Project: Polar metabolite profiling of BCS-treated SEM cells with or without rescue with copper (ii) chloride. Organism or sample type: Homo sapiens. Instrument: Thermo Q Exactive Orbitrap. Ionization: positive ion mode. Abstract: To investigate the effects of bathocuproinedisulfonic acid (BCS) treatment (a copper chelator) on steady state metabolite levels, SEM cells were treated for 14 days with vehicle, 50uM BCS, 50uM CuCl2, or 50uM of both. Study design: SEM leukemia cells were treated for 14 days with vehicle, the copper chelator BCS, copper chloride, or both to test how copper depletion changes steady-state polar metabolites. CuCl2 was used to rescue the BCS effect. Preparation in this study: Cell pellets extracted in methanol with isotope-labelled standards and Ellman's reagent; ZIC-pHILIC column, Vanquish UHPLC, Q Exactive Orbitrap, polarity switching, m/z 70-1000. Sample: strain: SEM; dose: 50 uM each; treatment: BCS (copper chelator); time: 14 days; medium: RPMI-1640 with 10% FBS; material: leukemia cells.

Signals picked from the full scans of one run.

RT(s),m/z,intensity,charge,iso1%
625,275.087,1.6e6,1,10
625,114.091,1.4e6,-,-
626,149.023,2.2e6,-,-
628,349.053,1.0e6,1,11
629,142.026,8.8e5,-,-
634,263.124,8.9e5,1,10
637,207.061,3.6e6,1,6
638,335.073,9.2e5,1,14
640,203.053,9.2e6,1,7
640,128.034,3.9e6,1,6
640,234.077,1.0e6,1,8
641,244.079,1.7e6,1,8
646,149.023,2.2e6,-,-
658,273.037,1.4e6,1,8
659,261.072,2.4e6,1,10
662,231.011,1.5e6,1,6
667,291.129,1.8e6,1,11
667,303.047,1.1e6,1,11
667,405.008,8.1e5,1,11
670,508.002,1.6e7,1,11
670,529.971,4.1e6,1,24
670,570.996,1.7e6,1,25
676,136.062,1.8e6,-,-
677,177.051,3.0e7,1,6
677,134.045,2.5e7,1,5
677,159.040,4.6e6,1,5
677,88.039,1.5e6,-,-
677,706.010,1.1e6,1,29
677,353.093,9.3e5,1,11
677,116.034,9.1e5,-,-
679,199.033,1.8e7,1,6
679,149.023,2.3e6,-,-
679,375.074,1.3e6,1,9
679,215.006,1.1e6,1,6
680,88.076,1.0e6,-,-
688,277.102,9.0e5,1,10
691,149.023,2.3e6,-,-
691,327.079,9.7e5,1,10
691,305.097,9.4e5,1,11
694,242.642,1.1e6,2,24
703,165.088,2.4e6,-,-
711,307.076,1.7e6,1,11
714,165.088,2.4e6,-,-
714,619.162,1.1e6,1,21
718,165.088,2.8e6,-,-
732,165.088,4.0e6,-,-
743,322.992,8.6e5,1,7
746,165.088,5.2e6,-,-
756,149.023,2.3e6,-,-
758,328.074,6.7e6,1,11
758,306.092,5.4e6,1,10
758,344.048,1.6e6,1,10
758,263.087,1.4e6,1,10
758,633.157,1.0e6,1,24
772,133.097,1.2e6,1,6
776,254.996,8.0e5,1,10
778,165.088,5.8e6,-,-
778,149.023,2.3e6,-,-
788,523.998,2.1e6,1,13
793,161.128,9.6e5,1,8
796,149.023,2.4e6,-,-
805,149.023,2.3e6,-,-
808,165.088,6.3e6,-,-
810,156.077,2.9e6,-,-
833,149.023,2.4e6,-,-
834,322.076,2.0e6,1,11
834,344.057,1.7e6,1,12
836,165.088,6.3e6,-,-
837,155.127,8.7e6,-,-
837,147.113,2.8e6,1,5
837,130.086,1.8e6,1,7
839,137.103,4.3e6,-,-
859,149.023,2.4e6,-,-
871,175.119,7.2e7,1,7
872,158.092,8.1e5,1,8
875,185.127,3.6e7,-,-
875,184.124,1.7e6,-,-
875,176.116,1.1e6,1,7
910,149.023,2.3e6,-,-
918,149.023,2.3e6,-,-
920,165.088,3.1e6,-,-
924,165.088,3.3e6,-,-
932,149.023,2.4e6,-,-
967,165.088,2.5e6,-,-
985,171.149,1.5e6,-,-
987,165.088,2.1e6,-,-
990,88.076,1.0e6,-,-
992,149.023,2.3e6,-,-
1005,149.023,2.3e6,-,-
1045,149.023,2.3e6,-,-
1068,149.023,2.4e6,-,-
1098,171.149,1.5e6,-,-
1104,128.948,1.3e6,-,-
1108,130.957,2.5e6,-,-
1109,128.948,2.8e6,-,-
1109,864.777,1.0e6,-,-
1109,674.831,8.6e5,-,-
1111,548.865,3.3e6,1,8
1111,128.958,3.0e6,-,-
1111,601.846,1.2e6,-,-
1111,694.841,1.2e6,-,-
1111,811.797,1.1e6,-,-
1111,707.805,1.0e6,-,-
1111,742.753,1.0e6,-,-
1111,895.779,9.3e5,-,-
1111,528.855,8.4e5,-,-
1112,168.946,4.1e7,-,-
1112,318.899,1.4e7,1,3
1112,486.838,1.2e7,1,7
1112,424.863,1.1e7,1,5
1112,296.917,7.7e6,-,-
1112,252.928,6.6e6,1,3
1112,486.863,6.0e6,1,6
1112,614.806,4.6e6,1,9
1112,632.843,4.0e6,1,9
1112,526.883,3.5e6,1,8
1112,716.824,3.4e6,1,14
1112,738.807,3.2e6,1,10
1112,800.806,2.4e6,1,13
1112,822.789,2.4e6,-,-
1112,212.936,2.3e6,-,-
1112,720.770,2.2e6,-,-
1112,884.787,2.1e6,1,13
1112,581.836,1.8e6,-,-
1112,398.883,1.7e6,-,-
1112,760.785,1.6e6,-,-
1112,804.752,1.6e6,1,16
1112,780.795,1.5e6,1,12
1112,696.814,1.5e6,1,14
1112,685.822,1.4e6,1,15
1112,727.816,1.3e6,1,24
1112,634.816,1.3e6,-,-
1112,764.730,1.3e6,-,-
1112,550.838,1.3e6,-,-
1112,610.860,1.2e6,-,-
1112,541.820,1.2e6,-,-
1112,749.793,1.2e6,1,19
1112,499.827,1.1e6,-,-
1112,519.838,1.1e6,-,-
1112,358.917,9.6e5,-,-
1114,128.953,3.9e8,1,1
1114,234.917,1.1e8,1,3
1114,274.910,9.5e7,1,3
1114,340.880,4.9e7,1,4
1114,380.873,3.2e7,1,4
1114,446.845,2.4e7,1,5
1114,552.811,1.1e7,1,6
1114,402.880,1.0e7,1,5
1114,208.938,7.9e6,1,1
1114,508.845,6.0e6,1,7
1114,570.844,5.4e6,-,-
1114,530.828,5.3e6,-,-
1114,592.827,5.1e6,1,8
1114,464.881,5.0e6,1,8
1114,358.891,5.0e6,1,5
1114,654.826,4.9e6,-,-
1114,676.804,4.1e6,1,9
1114,636.788,4.1e6,-,-
1114,314.902,4.0e6,1,4
1114,592.801,3.7e6,-,-
1114,698.787,3.4e6,1,9
1114,906.771,2.2e6,1,18
1114,420.866,2.2e6,-,-
1114,782.768,1.9e6,1,10
1114,354.894,1.8e6,-,-
1114,643.834,1.6e6,1,14
1114,612.833,1.4e6,-,-
1114,769.804,1.4e6,1,12
1114,665.817,1.3e6,-,-
1114,844.766,1.3e6,1,24
1114,968.770,1.2e6,1,20
1114,791.787,1.2e6,-,-
1114,623.824,1.2e6,1,15
1114,698.760,1.1e6,-,-
1114,826.735,1.1e6,-,-
1114,853.785,1.0e6,-,-
1114,561.826,9.8e5,-,-
1114,234.077,9.0e5,-,-
1114,603.819,8.7e5,-,-
1114,497.855,8.4e5,-,-
1114,990.753,8.4e5,-,-
1114,758.812,8.1e5,-,-
1114,687.795,8.1e5,-,-
1115,658.771,3.6e6,1,8
1115,928.754,1.2e6,1,21
1115,539.847,1.2e6,-,-
1115,435.853,1.0e6,-,-
1115,466.840,1.0e6,-,-
1115,718.797,8.8e5,-,-
1115,875.769,8.3e5,-,-
1117,128.957,2.9e6,-,-
1117,128.948,2.6e6,-,-
1117,128.960,1.3e6,-,-
1124,114.091,1.4e6,-,-
1136,135.102,8.0e5,-,-
1137,144.927,6.9e6,-,-
1139,290.884,1.3e6,-,-
1140,250.891,1.4e6,-,-
1144,146.165,2.2e6,1,7
1144,266.865,9.6e5,-,-
